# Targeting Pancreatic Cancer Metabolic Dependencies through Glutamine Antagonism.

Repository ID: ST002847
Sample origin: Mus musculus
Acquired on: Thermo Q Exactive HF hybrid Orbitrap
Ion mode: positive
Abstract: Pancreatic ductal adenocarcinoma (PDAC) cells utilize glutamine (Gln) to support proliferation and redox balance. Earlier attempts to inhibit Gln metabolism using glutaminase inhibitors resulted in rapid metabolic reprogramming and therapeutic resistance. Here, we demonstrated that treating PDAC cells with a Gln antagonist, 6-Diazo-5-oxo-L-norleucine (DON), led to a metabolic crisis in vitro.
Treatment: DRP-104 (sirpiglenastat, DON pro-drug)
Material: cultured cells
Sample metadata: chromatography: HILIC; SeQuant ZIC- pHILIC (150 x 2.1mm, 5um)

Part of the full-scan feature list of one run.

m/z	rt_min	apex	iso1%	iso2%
456.1992	12.54	8.6e4	-	-
324.0579	12.54	6.8e4	-	-
558.0893	12.54	5.9e4	-	-
121.8871	12.54	5.4e4	-	-
419.3137	12.54	4.1e4	-	-
735.5692	12.54	3.7e4	-	-
287.0631	12.54	3.7e4	-	-
146.0809	12.54	3.2e4	-	-
260.0522	12.57	2.3e5	-	-
415.0161	12.57	1.5e5	-	-
359.0209	12.57	9.8e4	-	-
77.9783	12.57	5.5e4	-	-
80.9739	12.57	3.6e4	-	-
103.0505	12.57	3.6e4	-	-
771.6070	12.57	3.4e4	-	-
103.9557	12.59	1.3e5	-	-
216.0140	12.59	9.2e4	-	-
77.9667	12.59	8.9e4	-	-
114.0663	12.59	5.9e4	-	-
673.0713	12.59	4.1e4	-	-
184.1639	12.61	7.7e4	-	-
282.0337	12.61	6.5e4	-	-
121.7988	12.61	3.8e4	-	-
214.0137	12.61	3.4e4	-	-
195.1221	12.63	3.6e4	-	-
111.0554	12.63	3.6e4	-	-
146.0268	12.65	2.3e5	-	-
150.0340	12.65	1.5e5	-	-
121.8410	12.65	1.4e5	-	-
100.0396	12.65	3.2e4	-	-
190.1071	12.65	3.2e4	-	-
428.0348	12.67	1.3e5	-	-
147.0762	12.67	5.5e4	-	-
100.0218	12.67	4.2e4	-	-
121.8634	12.70	8.9e4	-	-
376.0519	12.70	6.5e4	-	-
620.0971	12.70	4.1e4	-	-
192.9871	12.72	9.2e4	-	-
487.3670	12.72	5.0e4	-	-
276.1182	12.74	1.9e5	-	-
214.9684	12.74	1.1e5	-	-
222.0289	12.74	8.3e4	-	-
171.0049	12.74	5.0e4	-	-
147.0763	12.74	4.2e4	-	-
270.9635	12.74	4.1e4	-	-
248.9821	12.74	3.9e4	-	-
88.0762	12.76	1.2e5	-	-
181.0825	12.76	4.1e4	-	-
442.1838	12.78	7.9e4	-	-
194.1175	12.78	4.2e4	-	-
184.0290	12.81	1.3e5	-	-
365.1040	12.81	1.3e5	-	-
347.1663	12.81	5.0e4	-	-
138.0551	12.81	3.8e4	-	-
164.0845	12.81	3.5e4	-	-
304.0991	12.83	1.5e5	-	-
282.1175	12.83	1.1e5	-	-
284.0318	12.83	1.0e5	-	-
191.0659	12.83	8.8e4	-	-
417.1412	12.83	5.0e4	-	-
118.0863	12.85	4.9e4	-	-
252.0477	12.85	3.6e4	-	-
213.0478	12.87	7.6e4	-	-
121.8612	12.87	6.4e4	-	-
227.0637	12.87	5.2e4	-	-
227.0630	12.89	5.9e4	-	-
330.0718	12.91	1.9e5	-	-
568.1823	12.91	1.5e5	24	-
88.0762	12.91	1.4e5	-	-
121.8411	12.91	6.4e4	-	-
121.8175	12.91	6.4e4	-	-
130.9667	12.91	3.2e4	-	-
231.0262	12.94	6.6e4	-	-
262.1501	12.94	5.6e4	-	-
106.0865	12.96	1.5e5	-	-
730.2348	12.96	1.5e5	27	-
445.1630	12.96	1.3e5	19	-
274.9894	12.96	8.4e4	-	-
100.1123	12.96	5.8e4	-	-
160.1807	12.96	4.5e4	-	-
139.1228	12.96	3.3e4	-	-
72.0814	12.98	1.2e5	-	-
146.1650	12.98	6.7e4	-	-
330.9845	12.98	5.7e4	-	-
115.1229	12.98	3.6e4	-	-
257.0738	12.98	3.3e4	-	-
128.9534	13.00	1.8e5	-	-
222.0292	13.00	5.3e4	-	-
193.0950	13.00	4.0e4	-	-
279.6850	13.03	7.0e4	36	-
293.0832	13.03	6.2e4	-	-
123.0404	13.03	4.7e4	-	-
193.1334	13.03	4.1e4	-	-
405.1978	13.03	3.7e4	-	-
139.0500	13.03	3.2e4	-	-
261.1550	13.03	3.2e4	-	-
77.9782	13.03	3.2e4	-	-
234.1442	13.05	4.0e4	-	-
364.0636	13.07	3.5e4	-	-
184.0267	13.09	7.3e4	-	-
